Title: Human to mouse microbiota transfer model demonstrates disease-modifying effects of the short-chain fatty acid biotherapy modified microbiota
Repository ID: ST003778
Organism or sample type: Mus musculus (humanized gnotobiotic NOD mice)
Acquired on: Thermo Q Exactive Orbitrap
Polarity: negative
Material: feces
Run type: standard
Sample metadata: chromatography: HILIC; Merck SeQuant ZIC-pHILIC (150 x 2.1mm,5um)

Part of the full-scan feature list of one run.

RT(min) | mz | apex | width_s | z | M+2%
21.50 | 196.903 | 6.1e4 | 34 | - | -
21.50 | 480.794 | 5.3e4 | 44 | - | -
21.50 | 591.737 | 4.7e4 | 62 | - | -
21.50 | 182.923 | 4.1e4 | 264 | - | -
21.50 | 307.870 | 3.5e4 | 6 | - | -
21.51 | 246.930 | 7.4e4 | 290 | - | -
21.51 | 200.933 | 7.2e4 | 405 | - | -
21.51 | 529.768 | 4.8e4 | 82 | - | -
21.51 | 414.803 | 4.3e4 | 90 | - | -
21.51 | 570.744 | 3.5e4 | 9 | - | -
21.53 | 550.760 | 5.4e4 | 33 | - | -
21.53 | 299.882 | 3.2e4 | 26 | - | -
21.55 | 400.840 | 6.4e4 | 20 | - | -
21.55 | 561.757 | 3.8e4 | 103 | - | -
21.55 | 470.796 | 3.4e4 | 13 | - | -
21.56 | 180.958 | 1.1e5 | 481 | - | -
21.56 | 114.934 | 1.0e5 | 29 | - | -
21.56 | 313.861 | 8.0e4 | 103 | - | -
21.56 | 541.762 | 4.7e4 | 150 | - | -
21.56 | 402.838 | 4.5e4 | 38 | - | -
21.56 | 423.804 | 4.4e4 | 55 | - | -
21.56 | 586.755 | 3.9e4 | 10 | - | -
21.56 | 592.741 | 3.6e4 | 11 | - | -
21.56 | 620.720 | 3.1e4 | 19 | - | -
21.58 | 346.846 | 1.2e5 | 287 | - | -
21.58 | 211.918 | 7.5e4 | 57 | - | -
21.58 | 502.785 | 3.8e4 | 57 | - | -
21.58 | 632.721 | 3.2e4 | 35 | - | -
21.58 | 674.703 | 3.1e4 | 21 | - | -
21.58 | 142.963 | 3.0e4 | 103 | - | -
21.59 | 247.912 | 9.1e4 | 199 | - | -
21.59 | 143.916 | 4.4e4 | 39 | - | -
21.59 | 536.783 | 4.2e4 | 21 | - | -
21.59 | 583.749 | 4.1e4 | 40 | - | -
21.59 | 312.860 | 4.1e4 | 83 | - | -
21.59 | 90.964 | 3.8e4 | 25 | - | -
21.59 | 582.747 | 3.8e4 | 61 | - | -
21.59 | 413.808 | 3.7e4 | 109 | - | -
21.59 | 464.821 | 3.7e4 | 7 | - | -
21.59 | 608.721 | 3.2e4 | 17 | - | -
21.61 | 449.803 | 5.8e4 | 34 | - | -
21.61 | 537.755 | 4.5e4 | 21 | - | -
21.61 | 644.716 | 3.6e4 | 18 | - | -
21.61 | 254.888 | 3.5e4 | 32 | - | -
21.61 | 611.729 | 3.3e4 | 35 | - | -
21.61 | 349.830 | 3.0e4 | 14 | - | -
21.63 | 327.863 | 1.3e5 | 122 | - | -
21.63 | 260.881 | 7.9e4 | 354 | - | -
21.63 | 488.780 | 6.0e4 | 142 | - | -
21.63 | 278.881 | 5.6e4 | 159 | - | -
21.63 | 552.757 | 4.8e4 | 40 | - | -
21.63 | 365.843 | 4.8e4 | 67 | - | -
21.63 | 553.769 | 4.2e4 | 20 | - | -
21.63 | 654.711 | 3.2e4 | 20 | - | -
21.63 | 630.715 | 3.2e4 | 11 | - | -
21.63 | 486.811 | 3.1e4 | 10 | - | -
21.64 | 136.892 | 1.1e5 | 32 | - | -
21.64 | 297.886 | 9.9e4 | 134 | 2 | -
21.64 | 441.816 | 8.7e4 | 96 | - | -
21.64 | 90.980 | 3.7e4 | 22 | - | -
21.64 | 236.406 | 3.5e4 | 75 | - | -
21.66 | 346.877 | 6.7e4 | 122 | - | -
21.66 | 118.927 | 6.3e4 | 30 | - | -
21.66 | 510.772 | 5.9e4 | 102 | - | -
21.66 | 544.770 | 4.4e4 | 104 | - | -
21.66 | 526.757 | 4.3e4 | 27 | - | -
21.66 | 135.895 | 4.3e4 | 42 | - | -
21.66 | 564.767 | 4.2e4 | 15 | - | -
21.66 | 559.746 | 3.9e4 | 43 | - | -
21.66 | 570.745 | 3.6e4 | 13 | - | -
21.66 | 300.853 | 3.6e4 | 106 | - | -
21.66 | 575.761 | 3.0e4 | 18 | - | -
21.67 | 244.904 | 1.5e5 | 476 | 2 | -
21.67 | 380.847 | 6.0e4 | 37 | - | -
21.67 | 304.861 | 6.0e4 | 106 | - | -
21.67 | 348.857 | 4.4e4 | 98 | - | -
21.67 | 177.903 | 3.9e4 | 37 | - | -
21.67 | 276.892 | 3.6e4 | 7 | - | -
21.67 | 261.876 | 3.3e4 | 36 | - | -
21.69 | 377.837 | 7.1e4 | 115 | - | -
21.69 | 286.895 | 6.1e4 | 76 | - | -
21.69 | 518.768 | 3.6e4 | 23 | - | -
21.69 | 503.795 | 3.2e4 | 67 | - | -
21.71 | 408.830 | 1.1e5 | 70 | - | -
21.71 | 396.823 | 6.1e4 | 68 | - | -
21.71 | 506.764 | 3.5e4 | 43 | - | -
21.71 | 662.701 | 3.1e4 | 15 | - | -
21.72 | 416.817 | 5.4e4 | 63 | - | -
21.72 | 94.993 | 4.7e4 | 56 | - | -
21.72 | 307.870 | 4.0e4 | 11 | - | -
21.72 | 383.854 | 3.6e4 | 44 | - | -
21.72 | 348.360 | 3.6e4 | 21 | - | -
21.74 | 694.691 | 4.0e4 | 15 | - | -
21.74 | 538.754 | 3.7e4 | 71 | - | -
21.74 | 505.765 | 3.3e4 | 19 | - | -
21.75 | 272.886 | 9.3e4 | 28 | - | -
21.75 | 227.916 | 7.9e4 | 206 | - | -
21.75 | 572.753 | 5.3e4 | 120 | - | -
21.75 | 339.361 | 3.8e4 | 29 | - | -
21.75 | 90.977 | 3.7e4 | 38 | - | -
